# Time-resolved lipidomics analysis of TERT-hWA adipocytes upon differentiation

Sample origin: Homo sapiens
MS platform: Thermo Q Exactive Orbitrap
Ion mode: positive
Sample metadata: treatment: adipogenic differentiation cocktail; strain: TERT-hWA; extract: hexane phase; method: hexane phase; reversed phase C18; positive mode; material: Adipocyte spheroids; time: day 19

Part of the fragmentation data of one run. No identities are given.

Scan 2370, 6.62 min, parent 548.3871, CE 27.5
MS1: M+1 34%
Peak: 216.9232 / 32
Peak: 307.1097 / 68
Peak: 335.1406 / 91
Peak: 363.1723 / 213
Peak: 391.2039 / 999
Peak: 419.2346 / 40
Peak: 423.2304 / 35
Peak: 447.2669 / 757
Peak: 451.2616 / 50
Peak: 503.3294 / 223
Peak: 507.3249 / 45

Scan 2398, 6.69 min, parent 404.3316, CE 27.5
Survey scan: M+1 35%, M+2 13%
Peak: 80.9485 / 61
Peak: 82.9456 / 28
Peak: 90.9773 / 57
Peak: 97.0070 / 79
Peak: 97.0098 / 20
Peak: 109.9651 / 19
Peak: 145.1740 / 16
Peak: 164.9206 / 35
Peak: 235.0520 / 22
Peak: 260.1625 / 18
Peak: 271.1906 / 19
Peak: 292.1190 / 39
Peak: 303.2865 / 15
Peak: 404.3318 / 999

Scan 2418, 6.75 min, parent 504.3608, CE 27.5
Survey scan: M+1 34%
Peak: 97.0070 / 150
Peak: 164.9206 / 122
Peak: 232.9081 / 278
Peak: 291.1150 / 201
Peak: 300.8956 / 126
Peak: 335.1414 / 75
Peak: 347.1775 / 999
Peak: 364.1767 / 101
Peak: 391.2039 / 161
Peak: 392.2082 / 460
Peak: 403.2401 / 310
Peak: 407.2354 / 220
Peak: 448.2699 / 84
Peak: 463.2990 / 209

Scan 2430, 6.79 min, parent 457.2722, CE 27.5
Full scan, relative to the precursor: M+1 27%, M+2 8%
Peak: 66.0086 / 999
Peak: 66.0106 / 300
Peak: 80.9486 / 160
Peak: 90.9774 / 145
Peak: 97.0067 / 398
Peak: 97.0094 / 119
Peak: 110.9619 / 102
Peak: 136.9414 / 106
Peak: 154.8900 / 110
Peak: 225.9107 / 118
Peak: 278.3088 / 108
Peak: 306.0342 / 112
Peak: 444.7685 / 121
Peak: 457.2787 / 775

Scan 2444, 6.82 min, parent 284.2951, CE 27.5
Peak: 62.9825 / 13
Peak: 63.0004 / 15
Peak: 79.0311 / 11
Peak: 80.9486 / 134
Peak: 90.9773 / 64
Peak: 97.0052 / 23
Peak: 97.0083 / 43
Peak: 98.9847 / 13
Peak: 133.0860 / 15
Peak: 147.9985 / 101
Peak: 164.9206 / 85
Peak: 178.0649 / 11
Peak: 216.9229 / 11
Peak: 284.2953 / 999

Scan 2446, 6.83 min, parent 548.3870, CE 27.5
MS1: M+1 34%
Peak: 80.9484 / 124
Peak: 82.9456 / 143
Peak: 90.9773 / 174
Peak: 97.0071 / 490
Peak: 158.9644 / 273
Peak: 216.9234 / 312
Peak: 218.9199 / 193
Peak: 226.9528 / 166
Peak: 312.2485 / 123
Peak: 363.1721 / 182
Peak: 391.2034 / 955
Peak: 447.2662 / 999
Peak: 503.3282 / 239
Peak: 524.0636 / 108

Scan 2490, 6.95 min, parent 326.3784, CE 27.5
Peak: 57.0707 / 14
Peak: 59.0500 / 17
Peak: 80.9486 / 18
Peak: 88.0762 / 13
Peak: 97.0073 / 40
Peak: 98.9847 / 395
Peak: 117.0913 / 15
Peak: 159.0421 / 87
Peak: 164.9207 / 16
Peak: 174.9926 / 58
Peak: 186.1854 / 23
Peak: 233.0362 / 12
Peak: 326.3785 / 999

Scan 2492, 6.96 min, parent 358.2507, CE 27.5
Peak: 90.9773 / 178
Peak: 91.0549 / 999
Peak: 91.0577 / 150
Peak: 97.0057 / 202
Peak: 97.0089 / 217
Peak: 141.9469 / 97
Peak: 149.0235 / 394
Peak: 159.0211 / 164
Peak: 164.9209 / 455
Peak: 215.0835 / 643
Peak: 222.8796 / 316
Peak: 232.9076 / 112
Peak: 275.1412 / 270
Peak: 286.9067 / 109

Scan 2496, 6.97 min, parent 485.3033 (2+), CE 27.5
Peak: 97.0066 / 999
Peak: 102.0919 / 561
Peak: 164.6718 / 388
Peak: 164.9207 / 980
Peak: 216.9228 / 516
Peak: 222.8791 / 543
Peak: 232.9079 / 358
Peak: 310.6106 / 401
Peak: 485.3045 / 662
Peak: 517.3114 / 433
Peak: 571.1196 / 396
Peak: 572.0756 / 413
Peak: 636.5588 / 370
Peak: 892.9437 / 359

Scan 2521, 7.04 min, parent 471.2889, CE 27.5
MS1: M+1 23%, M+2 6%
Peak: 80.9485 / 999
Peak: 82.9456 / 418
Peak: 90.9774 / 314
Peak: 97.0064 / 647
Peak: 97.0093 / 312
Peak: 158.9648 / 322
Peak: 199.1844 / 289
Peak: 212.2343 / 268
Peak: 216.9234 / 574
Peak: 224.8290 / 281
Peak: 307.3025 / 268
Peak: 330.1761 / 305
Peak: 331.1806 / 468
Peak: 445.2973 / 268

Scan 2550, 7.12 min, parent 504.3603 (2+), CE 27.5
Peak: 96.9224 / 129
Peak: 97.0057 / 94
Peak: 97.0090 / 130
Peak: 164.9208 / 158
Peak: 232.8976 / 117
Peak: 232.9082 / 350
Peak: 291.1146 / 103
Peak: 300.8958 / 483
Peak: 347.1775 / 999
Peak: 392.2072 / 143
Peak: 403.2406 / 503
Peak: 407.2363 / 322
Peak: 459.3019 / 265
Peak: 463.2975 / 214

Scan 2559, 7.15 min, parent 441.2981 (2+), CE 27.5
Peak: 65.8268 / 364
Peak: 90.9773 / 144
Peak: 97.0085 / 57
Peak: 102.0919 / 40
Peak: 148.1980 / 27
Peak: 158.9643 / 110
Peak: 216.1235 / 48
Peak: 236.9878 / 31
Peak: 315.1575 / 56
Peak: 365.1436 / 29
Peak: 372.7335 / 30
Peak: 441.2982 / 999
Peak: 524.1328 / 29
Peak: 772.2491 / 27

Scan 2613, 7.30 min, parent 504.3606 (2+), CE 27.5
Peak: 96.9223 / 107
Peak: 97.0062 / 258
Peak: 164.9209 / 119
Peak: 232.8972 / 147
Peak: 232.9083 / 522
Peak: 300.8957 / 503
Peak: 347.1772 / 999
Peak: 392.2080 / 94
Peak: 403.2406 / 770
Peak: 407.2345 / 219
Peak: 448.2698 / 116
Peak: 459.3028 / 233
Peak: 463.2977 / 187
Peak: 519.3620 / 140

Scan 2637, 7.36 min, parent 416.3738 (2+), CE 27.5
Peak: 66.4131 / 202
Peak: 66.4148 / 999
Peak: 90.9774 / 159
Peak: 96.9224 / 133
Peak: 97.0059 / 274
Peak: 97.0091 / 249
Peak: 147.0657 / 136
Peak: 164.9212 / 485
Peak: 222.8797 / 541
Peak: 232.9085 / 145
Peak: 280.8386 / 220
Peak: 290.8672 / 188
Peak: 397.3827 / 140
Peak: 438.7143 / 144

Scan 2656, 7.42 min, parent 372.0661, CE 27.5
Peak: 71.0864 / 355
Peak: 82.9456 / 470
Peak: 90.9773 / 542
Peak: 97.0063 / 701
Peak: 97.0092 / 557
Peak: 98.9848 / 960
Peak: 107.9674 / 619
Peak: 111.0445 / 420
Peak: 129.0550 / 999
Peak: 130.0586 / 368
Peak: 147.0656 / 962
Peak: 148.0688 / 325
Peak: 174.9925 / 725
Peak: 327.0792 / 636

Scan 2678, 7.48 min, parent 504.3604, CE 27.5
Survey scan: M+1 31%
Peak: 96.9224 / 211
Peak: 97.0070 / 553
Peak: 164.9209 / 317
Peak: 229.2765 / 129
Peak: 232.8971 / 156
Peak: 232.9080 / 629
Peak: 264.8096 / 128
Peak: 283.8703 / 123
Peak: 291.1151 / 183
Peak: 300.8954 / 163
Peak: 347.1779 / 999
Peak: 403.2404 / 327
Peak: 407.2344 / 358
Peak: 463.2986 / 152

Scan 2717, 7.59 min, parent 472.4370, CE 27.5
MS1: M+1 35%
Peak: 80.9485 / 999
Peak: 82.9458 / 340
Peak: 87.0984 / 302
Peak: 96.9618 / 284
Peak: 97.0066 / 972
Peak: 128.1319 / 349
Peak: 132.9876 / 687
Peak: 196.2023 / 305
Peak: 268.1620 / 325
Peak: 340.0120 / 326
Peak: 464.6997 / 455

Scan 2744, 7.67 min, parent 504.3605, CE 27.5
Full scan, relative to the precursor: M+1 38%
Peak: 57.0707 / 93
Peak: 96.9222 / 156
Peak: 97.0056 / 152
Peak: 97.0084 / 176
Peak: 164.9208 / 214
Peak: 178.8383 / 97
Peak: 232.9081 / 602
Peak: 291.1156 / 103
Peak: 300.8958 / 163
Peak: 337.3218 / 96
Peak: 347.1779 / 999
Peak: 352.8940 / 89
Peak: 403.2398 / 213
Peak: 407.2343 / 222

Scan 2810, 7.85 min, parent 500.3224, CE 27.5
Peak: 73.9493 / 636
Peak: 90.9633 / 613
Peak: 90.9772 / 983
Peak: 97.0061 / 925
Peak: 97.0087 / 753
Peak: 164.9208 / 625
Peak: 226.9513 / 740
Peak: 228.9556 / 552
Peak: 306.8521 / 999
Peak: 340.6636 / 676
Peak: 393.1188 / 537
Peak: 403.9694 / 699
Peak: 440.0691 / 532
Peak: 488.4783 / 537

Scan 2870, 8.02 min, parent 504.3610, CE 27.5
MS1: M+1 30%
Peak: 57.0707 / 114
Peak: 76.9813 / 117
Peak: 96.9225 / 260
Peak: 97.0066 / 362
Peak: 164.9209 / 203
Peak: 232.8978 / 163
Peak: 232.9087 / 677
Peak: 268.7144 / 124
Peak: 291.1150 / 244
Peak: 300.8966 / 341
Peak: 347.1779 / 999
Peak: 403.2411 / 252
Peak: 407.2355 / 349

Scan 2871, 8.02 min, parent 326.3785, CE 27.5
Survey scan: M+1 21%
Peak: 59.0500 / 30
Peak: 66.0561 / 104
Peak: 80.9485 / 13
Peak: 88.0761 / 12
Peak: 97.0076 / 33
Peak: 98.9847 / 327
Peak: 116.9954 / 12
Peak: 159.0421 / 60
Peak: 174.9927 / 65
Peak: 326.3786 / 999

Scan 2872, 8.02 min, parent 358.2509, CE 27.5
Peak: 83.8915 / 165
Peak: 90.9775 / 192
Peak: 91.0549 / 999
Peak: 97.0066 / 308
Peak: 121.1429 / 150
Peak: 149.0237 / 544
Peak: 164.9209 / 670
Peak: 191.0702 / 174
Peak: 215.0835 / 978
Peak: 222.8797 / 261
Peak: 275.1408 / 382
Peak: 290.0635 / 151
Peak: 293.7755 / 161
Peak: 331.2037 / 170

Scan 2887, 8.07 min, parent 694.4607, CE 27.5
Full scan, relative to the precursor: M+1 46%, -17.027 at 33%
Peak: 97.0085 / 166
Peak: 218.9205 / 103
Peak: 226.9518 / 300
Peak: 415.2036 / 426
Peak: 471.2662 / 101
Peak: 491.2363 / 206
Peak: 495.2670 / 125
Peak: 509.2472 / 314
Peak: 547.2983 / 385
Peak: 565.3089 / 999
Peak: 603.3610 / 302
Peak: 621.3719 / 803
Peak: 659.4238 / 177
Peak: 677.4340 / 241

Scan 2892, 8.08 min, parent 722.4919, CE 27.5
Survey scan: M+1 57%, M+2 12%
Peak: 57.0707 / 74
Peak: 97.0067 / 473
Peak: 229.0010 / 92
Peak: 415.2038 / 274
Peak: 453.1836 / 69
Peak: 471.2672 / 141
Peak: 491.2346 / 213
Peak: 509.2465 / 325
Peak: 547.2980 / 331
Peak: 565.3094 / 999
Peak: 603.3622 / 331
Peak: 621.3712 / 941
Peak: 659.4207 / 95
Peak: 677.4319 / 312

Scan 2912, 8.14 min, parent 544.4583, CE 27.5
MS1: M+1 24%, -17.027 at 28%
Peak: 58.9638 / 400
Peak: 59.9164 / 450
Peak: 97.0058 / 892
Peak: 97.0087 / 999
Peak: 256.2165 / 481
Peak: 260.7168 / 440
Peak: 304.0930 / 516
Peak: 438.1770 / 599

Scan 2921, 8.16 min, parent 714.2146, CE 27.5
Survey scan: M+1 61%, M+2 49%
Peak: 85.9552 / 209
Peak: 97.0067 / 999
Peak: 107.9964 / 185
Peak: 125.0372 / 162
Peak: 249.0302 / 173
Peak: 253.8644 / 245
Peak: 257.1308 / 175
Peak: 288.9207 / 229
Peak: 321.0800 / 214
Peak: 355.0703 / 252
Peak: 445.2434 / 215
Peak: 550.9449 / 242
Peak: 581.0591 / 229
Peak: 606.3088 / 229

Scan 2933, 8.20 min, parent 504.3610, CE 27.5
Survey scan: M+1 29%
Peak: 96.9224 / 145
Peak: 97.0070 / 999
Peak: 164.9210 / 165
Peak: 228.9552 / 210
Peak: 232.8979 / 152
Peak: 232.9080 / 648
Peak: 291.1148 / 314
Peak: 300.8948 / 190
Peak: 347.1773 / 842
Peak: 403.2407 / 370
Peak: 407.2357 / 179
Peak: 433.6566 / 94
Peak: 437.1599 / 95
Peak: 459.3038 / 136

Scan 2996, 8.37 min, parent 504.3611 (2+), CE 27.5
Peak: 96.9223 / 216
Peak: 97.0078 / 552
Peak: 164.9208 / 225
Peak: 232.8978 / 176
Peak: 232.9084 / 634
Peak: 300.8963 / 532
Peak: 347.1769 / 999
Peak: 403.2401 / 542
Peak: 407.2350 / 152
Peak: 463.2975 / 183
Peak: 471.2613 / 103
Peak: 576.0641 / 100
Peak: 734.4011 / 103
Peak: 776.6917 / 116

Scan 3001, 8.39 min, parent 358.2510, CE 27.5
Peak: 91.0548 / 999
Peak: 97.0065 / 245
Peak: 125.1502 / 123
Peak: 149.0237 / 764
Peak: 164.9207 / 765
Peak: 214.1166 / 116
Peak: 215.0836 / 788
Peak: 221.9381 / 178
Peak: 222.8794 / 428
Peak: 232.9068 / 126
Peak: 275.1411 / 414
Peak: 277.2938 / 141
Peak: 288.6813 / 141
Peak: 320.9203 / 133

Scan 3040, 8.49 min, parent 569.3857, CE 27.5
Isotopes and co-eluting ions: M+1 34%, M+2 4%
Peak: 65.9994 / 42
Peak: 97.0079 / 140
Peak: 137.9888 / 43
Peak: 212.8884 / 40
Peak: 241.9470 / 46
Peak: 248.7844 / 41
Peak: 305.0090 / 43
Peak: 399.9289 / 48
Peak: 461.7920 / 42
Peak: 504.1747 / 44
Peak: 506.7803 / 49
Peak: 525.7239 / 50
Peak: 557.3259 / 49
Peak: 569.3864 / 999

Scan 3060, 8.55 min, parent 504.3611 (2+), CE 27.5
Peak: 96.9224 / 204
Peak: 97.0081 / 206
Peak: 164.9208 / 224
Peak: 232.8978 / 191
Peak: 232.9085 / 505
Peak: 300.8957 / 588
Peak: 347.1774 / 999
Peak: 403.2400 / 469
Peak: 407.2354 / 277
Peak: 449.4680 / 118
Peak: 459.3025 / 271
Peak: 463.2968 / 185
Peak: 519.3596 / 137
Peak: 685.8632 / 108

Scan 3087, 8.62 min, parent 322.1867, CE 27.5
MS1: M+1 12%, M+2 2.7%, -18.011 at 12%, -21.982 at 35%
Peak: 66.0833 / 999
Peak: 87.0448 / 96
Peak: 97.0063 / 255
Peak: 97.0092 / 174
Peak: 135.0407 / 87
Peak: 138.9814 / 83
Peak: 187.0968 / 130
Peak: 204.9365 / 101

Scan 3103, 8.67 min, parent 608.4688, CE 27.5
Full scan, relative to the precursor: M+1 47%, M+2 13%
Peak: 89.0605 / 57
Peak: 97.0080 / 194
Peak: 122.8323 / 48
Peak: 160.9457 / 44
Peak: 226.9523 / 44
Peak: 276.2328 / 45
Peak: 416.1690 / 54
Peak: 460.3218 / 392
Peak: 462.3372 / 49
Peak: 488.3525 / 328
Peak: 506.3640 / 999
Peak: 548.4103 / 242
Peak: 562.4252 / 67
Peak: 580.4376 / 86

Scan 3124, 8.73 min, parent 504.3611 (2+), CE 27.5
Peak: 74.6293 / 94
Peak: 89.0602 / 111
Peak: 96.9224 / 250
Peak: 97.0071 / 311
Peak: 232.8970 / 202
Peak: 232.9084 / 619
Peak: 300.8961 / 406
Peak: 347.1776 / 999
Peak: 371.8318 / 107
Peak: 392.0229 / 91
Peak: 403.2397 / 591
Peak: 407.2338 / 145
Peak: 459.3023 / 147
Peak: 463.2996 / 144

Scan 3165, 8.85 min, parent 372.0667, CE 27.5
Peak: 57.0707 / 377
Peak: 60.0816 / 352
Peak: 82.9456 / 511
Peak: 90.9773 / 776
Peak: 97.0067 / 941
Peak: 98.9848 / 783
Peak: 107.9674 / 498
Peak: 120.0036 / 434
Peak: 129.0551 / 999
Peak: 147.0655 / 799
Peak: 148.0685 / 383
Peak: 167.0370 / 317
Peak: 174.9925 / 575
Peak: 327.0781 / 797

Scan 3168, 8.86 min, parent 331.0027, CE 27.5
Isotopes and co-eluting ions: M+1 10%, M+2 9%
Peak: 80.9485 / 118
Peak: 97.0065 / 61
Peak: 98.9848 / 999
Peak: 159.0208 / 39
Peak: 159.0421 / 262
Peak: 164.9212 / 37
Peak: 174.9921 / 35
Peak: 176.9898 / 126
Peak: 204.9140 / 32

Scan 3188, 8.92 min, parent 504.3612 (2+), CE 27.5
Peak: 96.9223 / 208
Peak: 97.0057 / 136
Peak: 97.0087 / 165
Peak: 151.0968 / 112
Peak: 164.9205 / 159
Peak: 232.8967 / 173
Peak: 232.9083 / 619
Peak: 300.8956 / 357
Peak: 347.1772 / 999
Peak: 403.2405 / 422
Peak: 407.2335 / 106
Peak: 459.3034 / 176
Peak: 463.2972 / 172
Peak: 1000.9911 / 97

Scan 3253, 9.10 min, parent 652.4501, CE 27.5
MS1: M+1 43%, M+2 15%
Peak: 55.0296 / 31
Peak: 97.0063 / 91
Peak: 226.9520 / 67
Peak: 439.2043 / 173
Peak: 495.2670 / 999
Peak: 551.3295 / 500
Peak: 555.3234 / 76
Peak: 607.3908 / 138
Peak: 611.3879 / 47

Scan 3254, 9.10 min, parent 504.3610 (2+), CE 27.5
Peak: 85.1017 / 82
Peak: 89.0604 / 298
Peak: 96.9222 / 100
Peak: 97.0080 / 156
Peak: 107.0708 / 91
Peak: 133.0863 / 93
Peak: 151.0968 / 999
Peak: 164.9208 / 124
Peak: 232.8976 / 112
Peak: 232.9086 / 389
Peak: 300.8958 / 413
Peak: 347.1776 / 528
Peak: 403.2399 / 385
Peak: 407.2349 / 185

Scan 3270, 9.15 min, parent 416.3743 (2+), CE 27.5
Peak: 65.6172 / 421
Peak: 65.6191 / 999
Peak: 81.4148 / 91
Peak: 90.9771 / 127
Peak: 96.9224 / 122
Peak: 97.0061 / 331
Peak: 164.9208 / 257
Peak: 180.8948 / 87
Peak: 222.8791 / 349
Peak: 232.9076 / 105
Peak: 257.3923 / 86
Peak: 290.8658 / 85
Peak: 544.5742 / 90
Peak: 548.6750 / 82

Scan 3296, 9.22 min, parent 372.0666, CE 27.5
Peak: 71.0863 / 442
Peak: 82.9456 / 575
Peak: 90.9774 / 709
Peak: 97.0079 / 999
Peak: 98.9848 / 911
Peak: 101.0604 / 461
Peak: 107.9672 / 971
Peak: 129.0549 / 888
Peak: 130.0584 / 705
Peak: 147.0653 / 916
Peak: 160.9064 / 335
Peak: 174.9926 / 784
Peak: 286.0099 / 494
Peak: 327.0787 / 942

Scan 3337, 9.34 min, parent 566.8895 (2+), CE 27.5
Peak: 90.9772 / 111
Peak: 97.0061 / 72
Peak: 158.9644 / 225
Peak: 226.9518 / 999

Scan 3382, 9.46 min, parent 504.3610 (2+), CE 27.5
Peak: 85.1018 / 292
Peak: 91.0579 / 199
Peak: 96.9225 / 356
Peak: 97.0068 / 355
Peak: 151.0967 / 297
Peak: 167.0557 / 411
Peak: 232.8967 / 291
Peak: 232.9082 / 746
Peak: 299.0619 / 775
Peak: 300.0624 / 578
Peak: 300.8956 / 653
Peak: 347.1774 / 999
Peak: 403.2392 / 570
Peak: 407.2349 / 243

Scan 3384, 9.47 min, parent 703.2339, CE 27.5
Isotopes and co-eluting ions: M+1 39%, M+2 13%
Peak: 90.9773 / 106
Peak: 91.0581 / 240
Peak: 158.9644 / 224
Peak: 226.9519 / 999
Peak: 285.0103 / 130
Peak: 299.0620 / 112
Peak: 300.0626 / 76
Peak: 301.0604 / 89
Peak: 355.0707 / 104
Peak: 356.0691 / 158
Peak: 357.0686 / 120
Peak: 358.0677 / 90
Peak: 360.0297 / 82
Peak: 361.0264 / 84

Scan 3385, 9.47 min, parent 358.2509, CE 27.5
Peak: 55.0131 / 113
Peak: 91.0548 / 999
Peak: 96.9224 / 167
Peak: 97.0077 / 230
Peak: 149.0237 / 337
Peak: 159.0208 / 239
Peak: 164.9209 / 697
Peak: 198.8497 / 112
Peak: 215.0838 / 568
Peak: 222.8793 / 361
Peak: 243.2491 / 121
Peak: 271.1468 / 175
Peak: 275.1411 / 250
Peak: 331.2038 / 130

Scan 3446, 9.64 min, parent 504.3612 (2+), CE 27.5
Peak: 96.9224 / 229
Peak: 97.0074 / 360
Peak: 164.9207 / 239
Peak: 167.0556 / 266
Peak: 232.8968 / 305
Peak: 232.9083 / 999
Peak: 239.0951 / 185
Peak: 242.9250 / 179
Peak: 299.0625 / 343
Peak: 300.0629 / 398
Peak: 300.8960 / 918
Peak: 347.1773 / 783
Peak: 403.2400 / 698
Peak: 407.2354 / 295

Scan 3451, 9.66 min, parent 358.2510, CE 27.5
Peak: 90.9774 / 198
Peak: 91.0549 / 999
Peak: 96.9222 / 172
Peak: 97.0069 / 444
Peak: 149.0237 / 495
Peak: 164.9207 / 980
Peak: 191.0706 / 202
Peak: 215.0836 / 618
Peak: 222.8794 / 466
Peak: 232.9083 / 249
Peak: 271.8734 / 151
Peak: 275.1416 / 267
Peak: 319.2151 / 143
Peak: 330.9217 / 170

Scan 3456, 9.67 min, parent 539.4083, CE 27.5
Peak: 91.0580 / 130
Peak: 97.0056 / 75
Peak: 97.0085 / 100
Peak: 167.0559 / 188
Peak: 169.0526 / 101
Peak: 223.0645 / 81
Peak: 299.0616 / 232
Peak: 300.0630 / 262
Peak: 301.0587 / 348
Peak: 302.0595 / 298
Peak: 342.1093 / 86
Peak: 347.9755 / 85
Peak: 418.0353 / 118
Peak: 539.4081 / 999

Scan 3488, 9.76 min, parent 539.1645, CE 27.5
Peak: 59.9342 / 420
Peak: 80.9486 / 455
Peak: 91.0580 / 284
Peak: 97.0053 / 409
Peak: 97.0085 / 522
Peak: 167.0559 / 368
Peak: 169.0527 / 451
Peak: 216.9231 / 507
Peak: 299.0628 / 717
Peak: 300.0631 / 999
Peak: 301.0600 / 921
Peak: 302.0593 / 347
Peak: 342.1094 / 343
Peak: 418.0371 / 356

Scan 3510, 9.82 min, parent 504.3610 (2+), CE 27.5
Peak: 96.9224 / 187
Peak: 97.0064 / 356
Peak: 97.0094 / 129
Peak: 164.9207 / 209
Peak: 232.8970 / 257
Peak: 232.9083 / 925
Peak: 299.0622 / 133
Peak: 300.8961 / 679
Peak: 347.1771 / 999
Peak: 403.2401 / 639
Peak: 407.2350 / 172
Peak: 463.2978 / 149
Peak: 519.5323 / 124
Peak: 999.0790 / 137

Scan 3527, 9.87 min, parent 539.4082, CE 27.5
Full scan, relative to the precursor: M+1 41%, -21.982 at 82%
Peak: 59.9341 / 39
Peak: 97.0078 / 80
Peak: 224.0656 / 29
Peak: 240.7721 / 31
Peak: 299.0634 / 52
Peak: 300.0619 / 77
Peak: 301.0594 / 88
Peak: 340.9146 / 32
Peak: 471.3875 / 31
Peak: 523.9657 / 36
Peak: 539.4081 / 999

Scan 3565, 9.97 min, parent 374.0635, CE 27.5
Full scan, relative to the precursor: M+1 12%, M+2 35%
Peak: 60.0539 / 227
Peak: 85.9451 / 212
Peak: 97.0062 / 520
Peak: 97.0088 / 310
Peak: 98.8948 / 237
Peak: 98.9847 / 999
Peak: 142.1409 / 281
Peak: 174.9927 / 437
Peak: 213.1854 / 303
Peak: 307.2521 / 268

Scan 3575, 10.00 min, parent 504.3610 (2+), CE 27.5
Peak: 89.0603 / 203
Peak: 96.9223 / 205
Peak: 97.0057 / 249
Peak: 97.0086 / 257
Peak: 232.8967 / 328
Peak: 232.9082 / 791
Peak: 263.1353 / 137
Peak: 300.8958 / 764
Peak: 347.1775 / 999
Peak: 403.2397 / 785
Peak: 407.2341 / 281
Peak: 459.3041 / 232
Peak: 463.2973 / 200
Peak: 611.6978 / 152

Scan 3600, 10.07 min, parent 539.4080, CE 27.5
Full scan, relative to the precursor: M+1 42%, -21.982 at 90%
Peak: 65.9079 / 45
Peak: 71.0780 / 46
Peak: 75.9443 / 54
Peak: 80.9485 / 55
Peak: 97.0063 / 113
Peak: 137.0657 / 53
Peak: 371.7294 / 44
Peak: 386.4378 / 48
Peak: 463.9316 / 46
Peak: 539.4083 / 999

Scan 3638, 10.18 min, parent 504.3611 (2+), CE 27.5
Peak: 89.0604 / 206
Peak: 96.9224 / 309
Peak: 97.0064 / 292
Peak: 151.0967 / 264
Peak: 164.9207 / 140
Peak: 232.8970 / 321
Peak: 232.9084 / 999
Peak: 300.8960 / 920
Peak: 347.1773 / 737
Peak: 403.2409 / 458
Peak: 407.2350 / 206
Peak: 459.3044 / 212
Peak: 482.3853 / 135
Peak: 668.0089 / 145

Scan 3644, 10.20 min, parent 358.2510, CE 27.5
Peak: 91.0549 / 999
Peak: 97.0058 / 238
Peak: 97.0090 / 185
Peak: 111.0799 / 115
Peak: 149.0236 / 468
Peak: 159.0209 / 121
Peak: 164.9208 / 691
Peak: 166.7952 / 103
Peak: 175.0156 / 107
Peak: 215.0832 / 518
Peak: 222.8791 / 327
Peak: 253.8175 / 107
Peak: 272.9465 / 118
Peak: 275.1413 / 178

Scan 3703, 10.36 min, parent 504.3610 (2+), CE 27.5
Peak: 89.0603 / 288
Peak: 97.0053 / 262
Peak: 97.0088 / 357
Peak: 133.0859 / 198
Peak: 151.0969 / 884
Peak: 164.9210 / 192
Peak: 232.8968 / 339
Peak: 232.9083 / 845
Peak: 242.9252 / 145
Peak: 300.8957 / 832
Peak: 347.1775 / 999
Peak: 403.2404 / 494
Peak: 407.2365 / 271
Peak: 463.2972 / 141

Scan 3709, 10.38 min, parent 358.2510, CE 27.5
Peak: 91.0549 / 999
Peak: 96.9225 / 180
Peak: 97.0058 / 333
Peak: 97.0090 / 340
Peak: 149.0235 / 805
Peak: 159.0207 / 269
Peak: 164.9210 / 846
Peak: 209.0805 / 191
Peak: 215.0837 / 658
Peak: 222.8794 / 402
Peak: 271.1465 / 255
Peak: 275.1411 / 464
Peak: 296.3026 / 186
Peak: 323.8283 / 195

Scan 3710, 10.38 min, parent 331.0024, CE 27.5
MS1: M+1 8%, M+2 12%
Peak: 80.9486 / 92
Peak: 97.0075 / 122
Peak: 98.9848 / 999
Peak: 159.0211 / 44
Peak: 159.0420 / 248
Peak: 174.9926 / 58
Peak: 176.9894 / 106
Peak: 215.0840 / 46

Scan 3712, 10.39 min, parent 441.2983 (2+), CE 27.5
Peak: 66.4117 / 83
Peak: 66.4142 / 162
Peak: 66.4197 / 55
Peak: 66.4211 / 69
Peak: 66.4225 / 50
Peak: 90.9773 / 111
Peak: 97.0056 / 57
Peak: 97.0084 / 69
Peak: 102.0919 / 132
Peak: 123.1172 / 57
Peak: 216.1239 / 66
Peak: 315.1572 / 63
Peak: 334.7275 / 63
Peak: 441.2984 / 999

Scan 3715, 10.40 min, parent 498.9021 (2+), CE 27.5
Peak: 90.9772 / 317
Peak: 105.0705 / 39
Peak: 158.9644 / 643
Peak: 226.9518 / 999

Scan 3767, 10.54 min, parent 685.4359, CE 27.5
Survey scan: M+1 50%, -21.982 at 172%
Peak: 66.0368 / 8
Peak: 685.4370 / 999

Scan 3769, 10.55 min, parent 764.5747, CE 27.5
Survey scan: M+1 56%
Peak: 60.0817 / 52
Peak: 102.1283 / 999

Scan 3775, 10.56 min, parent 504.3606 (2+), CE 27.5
Peak: 89.0602 / 248
Peak: 96.9223 / 349
Peak: 97.0074 / 692
Peak: 151.0969 / 329
Peak: 164.9209 / 230
Peak: 232.8976 / 282
Peak: 232.9084 / 999
Peak: 242.9260 / 198
Peak: 300.8962 / 893
Peak: 347.1777 / 555
Peak: 403.2403 / 457
Peak: 619.0555 / 176
Peak: 916.1824 / 188
Peak: 963.2865 / 189

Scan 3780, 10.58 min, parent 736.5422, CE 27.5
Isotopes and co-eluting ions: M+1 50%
Peak: 74.0972 / 999

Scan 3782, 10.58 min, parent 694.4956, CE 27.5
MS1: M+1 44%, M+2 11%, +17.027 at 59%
Peak: 55.0293 / 60
Peak: 97.0069 / 38
Peak: 218.9201 / 32
Peak: 226.9515 / 48
Peak: 439.2044 / 117
Peak: 495.2670 / 999
Peak: 551.3297 / 892
Peak: 555.3239 / 94
Peak: 607.3922 / 413
Peak: 611.3875 / 99
Peak: 663.4550 / 94
Peak: 667.4494 / 63

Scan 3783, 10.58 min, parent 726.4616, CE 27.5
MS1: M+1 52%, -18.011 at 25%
Peak: 97.0077 / 85
Peak: 685.4363 / 999

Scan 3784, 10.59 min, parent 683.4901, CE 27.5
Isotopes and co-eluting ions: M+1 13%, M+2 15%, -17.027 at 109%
Peak: 216.9235 / 91
Peak: 441.2102 / 165
Peak: 442.2130 / 93
Peak: 496.2710 / 355
Peak: 497.2735 / 956
Peak: 498.2765 / 880
Peak: 552.3323 / 111
Peak: 553.3359 / 665
Peak: 554.3394 / 999
Peak: 557.3300 / 120
Peak: 609.4005 / 165
Peak: 610.4019 / 623
Peak: 614.3979 / 102
Peak: 666.4647 / 170

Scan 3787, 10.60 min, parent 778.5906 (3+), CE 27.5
Peak: 216.9227 / 158
Peak: 226.9517 / 292
Peak: 229.1594 / 180
Peak: 234.8941 / 146
Peak: 300.0631 / 153
Peak: 301.0594 / 222
Peak: 355.0705 / 440
Peak: 356.0715 / 342
Peak: 357.0677 / 999
Peak: 358.0672 / 266
Peak: 359.0669 / 205
Peak: 360.0294 / 158
Peak: 361.0272 / 335
Peak: 415.1294 / 138

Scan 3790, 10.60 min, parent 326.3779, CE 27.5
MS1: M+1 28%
Peak: 59.0500 / 34
Peak: 65.9376 / 22
Peak: 65.9394 / 94
Peak: 97.0068 / 35
Peak: 98.9847 / 304
Peak: 153.0702 / 55
Peak: 159.0421 / 79
Peak: 171.0807 / 21
Peak: 174.9925 / 50
Peak: 228.0936 / 21
Peak: 229.1014 / 27
Peak: 233.0367 / 94
Peak: 251.0471 / 49
Peak: 326.3786 / 999

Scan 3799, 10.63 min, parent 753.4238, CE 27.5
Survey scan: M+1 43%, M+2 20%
Peak: 88.1128 / 220
Peak: 89.1161 / 58
Peak: 90.0920 / 35
Peak: 97.0085 / 34
Peak: 685.4364 / 999

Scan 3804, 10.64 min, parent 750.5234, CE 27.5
Peak: 88.1127 / 999

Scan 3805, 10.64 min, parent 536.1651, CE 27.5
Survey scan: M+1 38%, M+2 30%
Peak: 73.0476 / 70
Peak: 91.0579 / 139
Peak: 97.0077 / 108
Peak: 167.0559 / 261
Peak: 209.1030 / 81
Peak: 225.0430 / 56
Peak: 239.0957 / 90
Peak: 281.0510 / 100
Peak: 299.0623 / 999
Peak: 341.1088 / 120
Peak: 344.9769 / 139
Peak: 359.0288 / 129
Peak: 415.0378 / 139
Peak: 495.2676 / 101

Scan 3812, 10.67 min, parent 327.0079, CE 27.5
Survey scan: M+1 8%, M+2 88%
Peak: 98.9847 / 999
Peak: 152.0621 / 65
Peak: 153.0701 / 311
Peak: 159.0419 / 227
Peak: 171.0807 / 76
Peak: 174.9924 / 178
Peak: 228.0937 / 81
Peak: 229.1015 / 129
Peak: 233.0366 / 493
Peak: 235.0499 / 37
Peak: 251.0473 / 172
Peak: 293.0940 / 46
Peak: 309.0677 / 48

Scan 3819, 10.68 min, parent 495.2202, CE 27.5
Peak: 57.0707 / 132
Peak: 327.0786 / 384
Peak: 383.1413 / 866
Peak: 439.2042 / 999
Peak: 443.1989 / 75

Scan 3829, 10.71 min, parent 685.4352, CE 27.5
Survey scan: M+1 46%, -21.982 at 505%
Peak: 685.3138 / 7
Peak: 685.4371 / 999
Peak: 685.5349 / 6
Peak: 685.5596 / 7

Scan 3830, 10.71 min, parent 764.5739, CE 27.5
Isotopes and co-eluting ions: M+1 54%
Peak: 60.0817 / 52
Peak: 102.1283 / 999

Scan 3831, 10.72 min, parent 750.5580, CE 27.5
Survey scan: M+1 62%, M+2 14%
Peak: 88.0764 / 35
Peak: 88.1127 / 999

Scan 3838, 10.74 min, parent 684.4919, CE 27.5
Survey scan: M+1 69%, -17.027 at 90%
Peak: 80.9486 / 300
Peak: 97.0057 / 738
Peak: 97.0091 / 346
Peak: 216.9232 / 999
Peak: 218.9197 / 940
Peak: 226.9516 / 925
Peak: 359.0286 / 250
Peak: 380.8665 / 267
Peak: 441.2055 / 254
Peak: 498.2751 / 838
Peak: 499.2804 / 376
Peak: 555.3412 / 641
Peak: 610.4020 / 481
Peak: 611.4030 / 755

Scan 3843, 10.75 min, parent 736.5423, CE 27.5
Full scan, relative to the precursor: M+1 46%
Peak: 74.0972 / 999

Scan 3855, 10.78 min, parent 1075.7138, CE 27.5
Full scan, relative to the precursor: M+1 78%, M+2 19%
Peak: 97.0074 / 31
Peak: 301.1411 / 30
Peak: 413.2668 / 201
Peak: 685.4365 / 999

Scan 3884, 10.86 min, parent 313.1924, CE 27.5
Peak: 57.0708 / 42
Peak: 59.0500 / 38
Peak: 91.0549 / 999
Peak: 149.0236 / 284
Peak: 159.0209 / 154
Peak: 191.0704 / 44
Peak: 209.0812 / 73
Peak: 215.0835 / 126
Peak: 219.0785 / 37
Peak: 275.1410 / 56

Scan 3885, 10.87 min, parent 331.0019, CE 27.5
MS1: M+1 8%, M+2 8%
Peak: 80.9486 / 109
Peak: 90.9773 / 42
Peak: 97.0080 / 58
Peak: 98.9848 / 999
Peak: 116.9951 / 39
Peak: 159.0420 / 279
Peak: 174.9925 / 96
Peak: 176.9897 / 159
Peak: 215.0838 / 33
Peak: 237.0473 / 46

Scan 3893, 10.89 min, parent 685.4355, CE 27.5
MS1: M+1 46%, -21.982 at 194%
Peak: 97.0069 / 5
Peak: 685.4370 / 999

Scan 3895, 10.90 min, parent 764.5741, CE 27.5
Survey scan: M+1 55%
Peak: 60.0816 / 42
Peak: 102.1283 / 999

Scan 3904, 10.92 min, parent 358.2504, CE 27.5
Peak: 68.8786 / 137
Peak: 77.9547 / 139
Peak: 90.9770 / 181
Peak: 91.0549 / 999
Peak: 97.0079 / 494
Peak: 149.0236 / 457
Peak: 159.0208 / 282
Peak: 164.9208 / 555
Peak: 180.8251 / 150
Peak: 181.0919 / 131
Peak: 184.9116 / 138
Peak: 215.0836 / 551
Peak: 222.8791 / 356
Peak: 275.1408 / 268

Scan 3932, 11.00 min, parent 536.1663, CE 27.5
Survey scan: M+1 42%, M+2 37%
Peak: 91.0580 / 105
Peak: 97.0081 / 166
Peak: 149.0450 / 129
Peak: 167.0556 / 277
Peak: 209.1028 / 120
Peak: 216.9228 / 105
Peak: 223.0637 / 105
Peak: 239.0954 / 133
Peak: 281.0510 / 125
Peak: 299.0620 / 999
Peak: 341.1091 / 114
Peak: 344.9768 / 130
Peak: 359.0287 / 168
Peak: 415.0372 / 144

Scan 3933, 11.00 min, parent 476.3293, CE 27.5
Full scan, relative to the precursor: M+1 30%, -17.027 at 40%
Peak: 89.0604 / 74
Peak: 90.9774 / 48
Peak: 97.0066 / 102
Peak: 128.9537 / 130
Peak: 153.1351 / 52
Peak: 204.9572 / 57
Peak: 250.7907 / 50
Peak: 291.1151 / 159
Peak: 347.1773 / 999
Peak: 378.7043 / 49
Peak: 403.2394 / 307
Peak: 407.2346 / 308
Peak: 461.2502 / 47
Peak: 463.2992 / 59

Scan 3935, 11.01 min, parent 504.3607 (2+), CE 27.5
Peak: 96.9221 / 264
Peak: 97.0068 / 318
Peak: 158.9538 / 144
Peak: 164.9205 / 183
Peak: 232.8976 / 214
Peak: 232.9084 / 706
Peak: 300.0637 / 173
Peak: 300.8957 / 952
Peak: 347.1777 / 999
Peak: 403.2404 / 453
Peak: 407.2350 / 182
Peak: 459.3018 / 185
Peak: 497.1639 / 138
Peak: 760.7887 / 136

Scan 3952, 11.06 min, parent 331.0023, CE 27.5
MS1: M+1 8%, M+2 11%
Peak: 80.9485 / 79
Peak: 97.0064 / 48
Peak: 98.9847 / 999
Peak: 159.0420 / 282
Peak: 174.9924 / 44
Peak: 176.9894 / 126
Peak: 215.0837 / 40

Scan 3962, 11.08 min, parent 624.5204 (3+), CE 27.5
Peak: 135.1172 / 45
Peak: 158.9645 / 37
Peak: 209.1904 / 83
Peak: 216.9232 / 168
Peak: 226.9519 / 227
Peak: 237.2219 / 70
Peak: 352.8984 / 53
Peak: 353.2692 / 999
Peak: 381.3006 / 681
Peak: 519.4421 / 598
